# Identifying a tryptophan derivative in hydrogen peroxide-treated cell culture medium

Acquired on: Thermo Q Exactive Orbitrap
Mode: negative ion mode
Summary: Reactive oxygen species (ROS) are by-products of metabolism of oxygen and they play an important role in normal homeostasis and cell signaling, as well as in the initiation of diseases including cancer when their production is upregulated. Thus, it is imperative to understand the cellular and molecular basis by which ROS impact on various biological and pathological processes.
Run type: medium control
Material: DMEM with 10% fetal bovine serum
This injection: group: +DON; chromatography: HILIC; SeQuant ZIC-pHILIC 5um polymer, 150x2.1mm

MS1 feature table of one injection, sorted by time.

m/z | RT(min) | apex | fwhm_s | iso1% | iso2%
98.9657 | 26.25 | 3.1e4 | 17 | - | -
93.0179 | 26.27 | 6.2e4 | 15 | - | -
310.8778 | 26.27 | 4.4e4 | 29 | - | -
146.9650 | 26.41 | 2.0e5 | 152 | - | -
114.9353 | 26.46 | 8.0e4 | 29 | - | -
95.9846 | 26.53 | 3.5e4 | 18 | - | -
93.0179 | 26.57 | 6.9e4 | 9 | - | -
93.0178 | 26.69 | 6.0e4 | 7 | - | -
174.9541 | 26.71 | 2.8e4 | 39 | - | -
98.9657 | 26.74 | 3.1e4 | 20 | - | -
140.9646 | 26.76 | 8.1e4 | 40 | - | -
114.9355 | 26.83 | 6.7e4 | 22 | - | -
93.0179 | 26.90 | 6.7e4 | 11 | - | -
93.0179 | 27.06 | 7.1e4 | 11 | - | -
114.9358 | 27.10 | 7.0e4 | 32 | - | -
222.9146 | 27.17 | 8.7e4 | 111 | - | -
91.0389 | 27.20 | 1.9e5 | 93 | - | -
103.0390 | 27.20 | 6.3e4 | 257 | - | -
98.0237 | 27.20 | 5.2e4 | 50 | - | -
94.9625 | 27.24 | 4.1e4 | 23 | - | -
114.9355 | 27.31 | 7.2e4 | 29 | - | -
98.9658 | 27.33 | 3.3e4 | 35 | - | -
98.9657 | 27.45 | 3.3e4 | 22 | - | -
194.9517 | 27.47 | 5.3e4 | 115 | - | -
114.9361 | 27.63 | 6.6e4 | 35 | - | -
94.9967 | 27.68 | 4.1e4 | 43 | - | -
91.0056 | 27.68 | 2.2e4 | 15 | - | -
128.0343 | 27.70 | 5.4e4 | 225 | - | -
98.9657 | 27.82 | 3.3e4 | 8 | - | -
154.9465 | 27.89 | 9.7e4 | 170 | - | -
194.9393 | 27.89 | 2.6e4 | 122 | - | -
93.0178 | 27.91 | 6.7e4 | 11 | - | -
107.0353 | 27.96 | 2.2e4 | 14 | - | -
114.9357 | 27.98 | 7.4e4 | 26 | - | -
114.9360 | 28.05 | 6.9e4 | 25 | - | -
91.0365 | 28.10 | 2.9e4 | 15 | - | -
334.8968 | 28.12 | 2.8e4 | 12 | - | -
93.0179 | 28.14 | 7.6e4 | 15 | - | -
286.0472 | 28.14 | 5.8e4 | 37 | 14 | -
94.9626 | 28.14 | 4.5e4 | 46 | - | -
